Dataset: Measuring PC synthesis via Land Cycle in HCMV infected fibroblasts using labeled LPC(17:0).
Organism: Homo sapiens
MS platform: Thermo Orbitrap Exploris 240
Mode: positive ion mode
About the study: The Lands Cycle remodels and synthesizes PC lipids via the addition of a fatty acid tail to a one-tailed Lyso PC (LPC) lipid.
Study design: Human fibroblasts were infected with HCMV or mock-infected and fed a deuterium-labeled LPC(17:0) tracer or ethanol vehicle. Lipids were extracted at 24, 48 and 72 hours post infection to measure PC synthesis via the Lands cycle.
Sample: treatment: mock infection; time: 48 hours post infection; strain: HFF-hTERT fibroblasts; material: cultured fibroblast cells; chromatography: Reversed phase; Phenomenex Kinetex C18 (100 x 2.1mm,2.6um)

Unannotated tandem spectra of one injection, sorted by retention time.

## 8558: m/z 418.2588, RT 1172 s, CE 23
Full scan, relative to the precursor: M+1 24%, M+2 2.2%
TALL [above 40% of base peak]: 91.0703; 108.1279; 110.0456; 120.8596; 228.9643; 269.1346; 288.8248; 418.2590

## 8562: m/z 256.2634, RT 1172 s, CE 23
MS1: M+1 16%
TALL [above 40% of base peak]: 256.2632 | SHORT [below 10%]: 256.1863

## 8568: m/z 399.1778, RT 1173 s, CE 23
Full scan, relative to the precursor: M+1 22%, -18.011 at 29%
TALL [above 40% of base peak]: 399.1774 | SHORT [below 10%]: 116.1071; 134.1174; 380.3528; 381.3551

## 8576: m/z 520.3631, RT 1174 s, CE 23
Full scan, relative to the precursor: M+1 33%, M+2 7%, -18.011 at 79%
TALL [above 40% of base peak]: 65.9688; 72.8937; 74.0587; 80.0030; 82.0020; 90.9765; 97.0383; 102.9277; 134.9309; 202.0894; 284.9100

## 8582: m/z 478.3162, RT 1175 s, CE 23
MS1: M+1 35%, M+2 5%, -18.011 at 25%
TALL [above 40% of base peak]: 51.9637; 91.0557; 207.9920; 228.9657; 278.0072; 419.2867

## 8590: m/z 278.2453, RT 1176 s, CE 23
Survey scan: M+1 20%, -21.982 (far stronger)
TALL [above 40% of base peak]: 278.2450 | MEDIUM [10-40%]: 104.9122; 157.8204; 230.2353 | SHORT [below 10%]: 51.0278; 58.9359; 94.0191

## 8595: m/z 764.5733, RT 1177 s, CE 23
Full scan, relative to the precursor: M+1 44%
TALL [above 40% of base peak]: 102.1277 | MEDIUM [10-40%]: 607.3914; 663.4532 | SHORT [below 10%]: 85.1013; 124.0024; 291.0753; 358.6862; 504.4819; 551.3298

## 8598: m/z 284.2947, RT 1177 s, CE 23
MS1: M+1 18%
TALL [above 40% of base peak]: 284.2944

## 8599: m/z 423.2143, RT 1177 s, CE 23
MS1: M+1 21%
TALL [above 40% of base peak]: 423.2140 | SHORT [below 10%]: 54.9258; 76.9292; 89.0598; 133.0860; 228.9627; 363.7906; 381.7992

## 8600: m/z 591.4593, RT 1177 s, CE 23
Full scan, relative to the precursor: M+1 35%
TALL [above 40% of base peak]: 591.4585 | SHORT [below 10%]: 228.9648

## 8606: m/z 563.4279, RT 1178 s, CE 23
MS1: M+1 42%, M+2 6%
TALL [above 40% of base peak]: 563.4274 | SHORT [below 10%]: 397.3312

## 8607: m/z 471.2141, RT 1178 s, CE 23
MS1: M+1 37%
TALL [above 40% of base peak]: 471.2141 | SHORT [below 10%]: 149.8683; 237.1339; 278.1934; 375.9001; 455.1708; 465.2875

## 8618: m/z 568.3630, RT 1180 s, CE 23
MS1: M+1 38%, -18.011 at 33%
TALL [above 40% of base peak]: 202.0781; 483.2708 | MEDIUM [10-40%]: 107.9669; 228.9691; 303.0916; 484.2767

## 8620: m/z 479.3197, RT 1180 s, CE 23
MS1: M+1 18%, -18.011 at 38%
TALL [above 40% of base peak]: 202.0776 | MEDIUM [10-40%]: 60.9109; 65.8865; 77.9846; 96.9753; 208.9970

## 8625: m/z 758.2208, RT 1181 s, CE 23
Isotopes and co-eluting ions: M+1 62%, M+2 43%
TALL [above 40% of base peak]: 184.0737; 281.0515; 299.0622; 355.0702; 415.0367; 429.0890; 503.1079 | MEDIUM [10-40%]: 149.0451; 202.0779; 221.0843; 239.0956; 295.1039; 341.0186; 359.0289 | SHORT [below 10%]: 79.9739; 117.9675; 153.1255; 203.0805; 209.0206; 217.2283; 225.0429; 228.9612; 228.9731; 478.0622; 669.6617; 677.3599; 758.2216

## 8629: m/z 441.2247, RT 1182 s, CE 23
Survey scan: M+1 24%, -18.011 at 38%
TALL [above 40% of base peak]: 441.2243 | SHORT [below 10%]: 441.1910; 441.2978

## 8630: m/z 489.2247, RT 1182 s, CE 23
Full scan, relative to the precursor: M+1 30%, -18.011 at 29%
TALL [above 40% of base peak]: 489.2244 | SHORT [below 10%]: 228.9624; 377.1869; 433.2499

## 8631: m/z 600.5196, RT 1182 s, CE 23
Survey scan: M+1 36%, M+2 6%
TALL [above 40% of base peak]: 78.9011; 86.9334; 129.0850; 133.0860; 285.8591; 376.6700; 415.2532; 512.6152; 579.1508; 583.9448

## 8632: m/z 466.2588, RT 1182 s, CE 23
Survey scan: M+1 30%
TALL [above 40% of base peak]: 53.9245; 91.0331; 107.9668; 162.8648; 213.0956; 381.1681; 430.3396 | MEDIUM [10-40%]: 52.9684; 290.0723

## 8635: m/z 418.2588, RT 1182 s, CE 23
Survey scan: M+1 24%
TALL [above 40% of base peak]: 228.9656; 284.0865

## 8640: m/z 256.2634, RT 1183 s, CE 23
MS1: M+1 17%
TALL [above 40% of base peak]: 256.2632

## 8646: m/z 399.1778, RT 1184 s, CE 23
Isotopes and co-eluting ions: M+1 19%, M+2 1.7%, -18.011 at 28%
TALL [above 40% of base peak]: 399.1774 | SHORT [below 10%]: 116.1070; 134.1176

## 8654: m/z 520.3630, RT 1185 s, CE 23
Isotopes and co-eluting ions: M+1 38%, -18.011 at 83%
TALL [above 40% of base peak]: 68.8999; 99.1037; 137.0727; 228.9718; 440.2089; 449.3039

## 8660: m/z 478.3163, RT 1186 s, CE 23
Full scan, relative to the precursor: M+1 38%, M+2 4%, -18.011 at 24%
TALL [above 40% of base peak]: 85.8758; 183.0579; 197.9460; 228.9632; 286.1692; 296.0166

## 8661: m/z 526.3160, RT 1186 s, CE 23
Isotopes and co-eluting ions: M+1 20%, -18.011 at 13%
TALL [above 40% of base peak]: 441.2243 | MEDIUM [10-40%]: 107.9669 | SHORT [below 10%]: 114.0326; 168.8297; 246.8354; 269.1844; 348.8847; 420.2095; 457.1422; 497.5373

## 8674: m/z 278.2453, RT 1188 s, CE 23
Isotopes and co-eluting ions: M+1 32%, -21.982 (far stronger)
TALL [above 40% of base peak]: 278.2450 | MEDIUM [10-40%]: 85.9595; 101.0775; 104.9917; 235.2987

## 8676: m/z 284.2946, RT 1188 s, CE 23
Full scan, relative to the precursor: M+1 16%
TALL [above 40% of base peak]: 284.2944

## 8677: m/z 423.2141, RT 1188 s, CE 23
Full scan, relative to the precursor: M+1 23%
TALL [above 40% of base peak]: 423.2140 | SHORT [below 10%]: 52.9682; 89.0596; 125.1207; 133.0864; 199.8071; 228.9631; 312.7669; 363.7897; 381.8007

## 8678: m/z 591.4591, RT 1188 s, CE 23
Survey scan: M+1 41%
TALL [above 40% of base peak]: 591.4585

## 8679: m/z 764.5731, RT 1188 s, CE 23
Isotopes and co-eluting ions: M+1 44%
TALL [above 40% of base peak]: 102.1277 | MEDIUM [10-40%]: 607.3906; 663.4521 | SHORT [below 10%]: 85.1014; 150.1610; 202.0895; 203.0826; 228.9658; 385.2523; 388.9607; 491.3710; 551.3305; 702.2042; 747.1279; 764.5722

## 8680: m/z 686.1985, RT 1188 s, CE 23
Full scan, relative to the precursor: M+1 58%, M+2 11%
TALL [above 40% of base peak]: 429.0893; 431.0863 | MEDIUM [10-40%]: 221.0845; 239.0950; 355.0698; 356.0682; 357.0669; 359.0285; 360.0289; 361.0269; 430.0887; 686.2054 | SHORT [below 10%]: 99.9348; 128.9710; 153.0516; 164.9600; 280.7201; 343.0157; 369.8591; 477.0009

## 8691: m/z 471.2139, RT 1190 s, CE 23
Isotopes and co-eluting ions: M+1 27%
TALL [above 40% of base peak]: 471.2140 | SHORT [below 10%]: 70.9591; 84.0823; 219.1226; 237.1333; 308.3062; 335.3378

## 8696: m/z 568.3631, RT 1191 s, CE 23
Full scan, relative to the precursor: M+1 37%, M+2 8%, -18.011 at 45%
TALL [above 40% of base peak]: 483.2708 | MEDIUM [10-40%]: 93.9169; 96.0291; 106.1103; 202.0894; 306.1643; 386.3735; 457.9684

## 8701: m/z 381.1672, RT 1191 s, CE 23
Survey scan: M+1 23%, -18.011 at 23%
TALL [above 40% of base peak]: 381.1670 | SHORT [below 10%]: 228.9695

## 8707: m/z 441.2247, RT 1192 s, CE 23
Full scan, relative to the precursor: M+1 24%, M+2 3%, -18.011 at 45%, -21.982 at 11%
TALL [above 40% of base peak]: 441.2243 | SHORT [below 10%]: 441.1913; 441.2977

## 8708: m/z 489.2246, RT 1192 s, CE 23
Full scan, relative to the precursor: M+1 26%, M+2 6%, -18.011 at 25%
TALL [above 40% of base peak]: 489.2244 | SHORT [below 10%]: 228.9686; 377.1876; 433.2500

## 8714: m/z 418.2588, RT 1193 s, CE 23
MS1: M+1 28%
TALL [above 40% of base peak]: 56.9624; 67.9096; 84.9868; 93.0865; 105.9095; 123.9016; 196.8572; 228.9679; 411.8437; 418.2616

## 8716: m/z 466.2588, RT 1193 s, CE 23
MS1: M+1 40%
TALL [above 40% of base peak]: 79.9872; 107.9670; 439.3477; 441.2398

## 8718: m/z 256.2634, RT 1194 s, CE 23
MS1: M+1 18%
TALL [above 40% of base peak]: 256.2632

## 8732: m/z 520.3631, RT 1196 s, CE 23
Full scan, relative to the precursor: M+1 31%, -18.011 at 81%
TALL [above 40% of base peak]: 202.0780 | MEDIUM [10-40%]: 66.0020; 83.0912; 110.9318; 116.9490; 122.0621; 152.8618; 174.8484; 216.9933; 228.7831; 228.9722
